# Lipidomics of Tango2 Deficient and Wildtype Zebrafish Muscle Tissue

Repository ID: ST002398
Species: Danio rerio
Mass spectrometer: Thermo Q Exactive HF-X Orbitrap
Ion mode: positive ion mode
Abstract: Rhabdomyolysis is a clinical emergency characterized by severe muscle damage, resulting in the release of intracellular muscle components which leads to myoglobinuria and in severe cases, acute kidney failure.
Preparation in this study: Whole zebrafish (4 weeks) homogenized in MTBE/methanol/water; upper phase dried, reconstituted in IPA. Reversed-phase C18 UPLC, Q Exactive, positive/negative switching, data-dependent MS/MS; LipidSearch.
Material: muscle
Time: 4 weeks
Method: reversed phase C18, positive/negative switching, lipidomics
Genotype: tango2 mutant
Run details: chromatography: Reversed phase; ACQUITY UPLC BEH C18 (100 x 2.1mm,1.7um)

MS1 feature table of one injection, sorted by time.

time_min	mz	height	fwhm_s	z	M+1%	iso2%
11.02	688.5275	4.4e6	5	-	-	-
11.02	1526.1422	4.4e6	7	-	-	-
11.02	752.6010	4.2e6	16	-	-	-
11.02	508.2832	4.1e6	7	-	-	-
11.02	740.6045	3.1e6	5	-	-	-
11.02	1541.1314	2.7e6	11	-	-	-
11.02	788.5432	2.1e6	11	-	-	-
11.02	782.5096	2.1e6	12	-	-	-
11.04	1522.1874	2.1e7	5	1	101	-
11.04	733.6233	1.9e7	7	1	47	-
11.04	752.5596	1.5e7	7	-	-	-
11.04	766.5374	1.2e7	18	1	52	-
11.04	1518.1534	9.2e6	5	1	81	-
11.04	754.5918	5.1e6	12	1	60	-
11.04	1283.8214	3.1e6	5	-	-	-
11.04	1575.2161	2.9e6	5	-	-	-
11.04	779.6133	2.5e6	9	-	-	-
11.04	1578.4261	1.9e6	20	-	-	-
11.04	703.6272	1.7e6	25	-	-	-
11.04	759.6750	1.3e6	22	-	-	-
11.06	812.5553	1.8e7	13	1	36	-
11.06	780.6106	1.7e7	13	1	56	-
11.06	587.5036	6.7e6	9	1	49	-
11.06	737.5111	6.5e6	15	-	-	-
11.06	622.5419	6.4e6	8	1	57	-
11.06	627.4974	6.2e6	8	1	43	-
11.06	605.5143	6.0e6	7	1	45	-
11.06	327.2896	6.0e6	15	-	-	-
11.06	565.5203	2.4e6	5	-	-	-
11.08	839.5649	4.2e6	62	-	-	-
11.08	777.6483	3.3e6	7	-	-	-
11.11	679.5671	1.1e7	7	1	48	-
11.11	666.6403	5.7e6	5	1	47	-
11.11	829.6795	4.8e6	5	1	63	-
11.11	675.6652	2.4e6	5	-	-	-
11.11	657.6557	2.1e6	15	-	-	-
11.13	820.5854	1.8e7	9	1	55	-
11.13	732.5552	1.8e7	17	-	-	-
11.13	591.5356	1.6e7	17	-	-	-
11.13	1572.1361	1.3e7	7	1	100	63
11.13	264.2689	3.5e6	7	-	-	-
11.13	818.6061	3.2e6	7	1	56	-
11.13	1538.1187	3.1e6	5	-	-	-
11.13	767.6034	2.5e6	7	-	-	-
11.13	1570.1319	2.3e6	5	-	-	-
11.13	754.5378	1.6e6	15	-	-	-
11.15	773.6255	2.3e7	16	-	-	-
11.15	696.6506	1.1e7	8	1	47	-
11.15	832.5274	9.0e6	7	1	52	-
11.15	884.6158	6.0e6	7	1	42	-
11.15	659.5638	5.8e6	13	-	-	-
11.15	742.5730	5.4e6	8	1	51	-
11.15	1595.1441	5.2e6	5	-	-	-
11.15	1568.1662	4.8e6	8	1	84	-
11.15	810.6388	4.5e6	7	-	-	-
11.15	1541.1726	3.7e6	5	-	-	-
11.15	1554.1474	3.5e6	8	1	114	-
11.15	1526.1146	3.4e6	7	1	81	77
11.15	356.2953	3.1e6	5	-	-	-
11.15	1586.1154	2.9e6	5	1	89	-
11.15	750.5504	1.7e6	11	-	-	-
11.15	721.5059	1.7e6	20	-	-	-
11.15	1504.4101	1.4e6	15	-	-	-
11.15	684.6127	1.3e6	16	-	-	-
11.17	768.5897	1.7e7	7	1	43	-
11.17	617.5148	1.0e7	8	-	-	-
11.17	1564.1343	9.4e6	7	1	83	55
11.17	822.5981	9.1e6	17	1	53	-
11.17	407.3161	6.5e6	8	-	-	-
11.17	240.2324	6.4e6	37	-	-	-
11.17	914.6651	6.3e6	7	1	64	-
11.17	861.6842	5.2e6	7	-	-	-
11.17	605.6234	5.1e6	7	1	46	-
11.17	1016.7118	4.3e6	7	1	65	-
11.17	752.6133	4.2e6	7	-	-	-
11.17	487.2829	3.5e6	5	-	-	-
11.17	387.2899	3.4e6	9	-	-	-
11.17	846.6399	3.1e6	7	-	-	-
11.17	341.3054	2.6e6	11	-	-	-
11.17	343.2958	2.4e6	37	-	-	-
11.17	1548.1250	1.7e6	7	-	-	-
11.17	673.6503	1.2e6	11	-	-	-
11.17	495.1469	1.1e6	9	-	-	-
11.20	665.5125	1.8e7	7	1	45	-
11.20	660.5578	1.5e7	7	1	39	-
11.20	639.4974	1.4e7	8	1	40	-
11.20	643.5308	1.3e7	7	1	53	-
11.20	634.5417	1.0e7	7	-	-	-
11.20	359.2584	7.0e6	5	-	-	-
11.20	599.5035	6.3e6	8	-	-	-
11.20	681.4860	4.4e6	8	-	-	-
11.20	628.5879	3.8e6	5	-	-	-
11.20	268.2638	3.3e6	106	-	-	-
11.20	655.4719	3.3e6	5	-	-	-
11.20	610.5775	3.0e6	5	-	-	-
11.20	782.6516	2.8e6	7	-	-	-
11.20	429.3733	2.5e6	5	-	-	-
11.20	705.5293	2.4e6	16	-	-	-
11.20	691.5261	2.1e6	5	-	-	-
11.20	766.5964	1.9e6	7	-	-	-
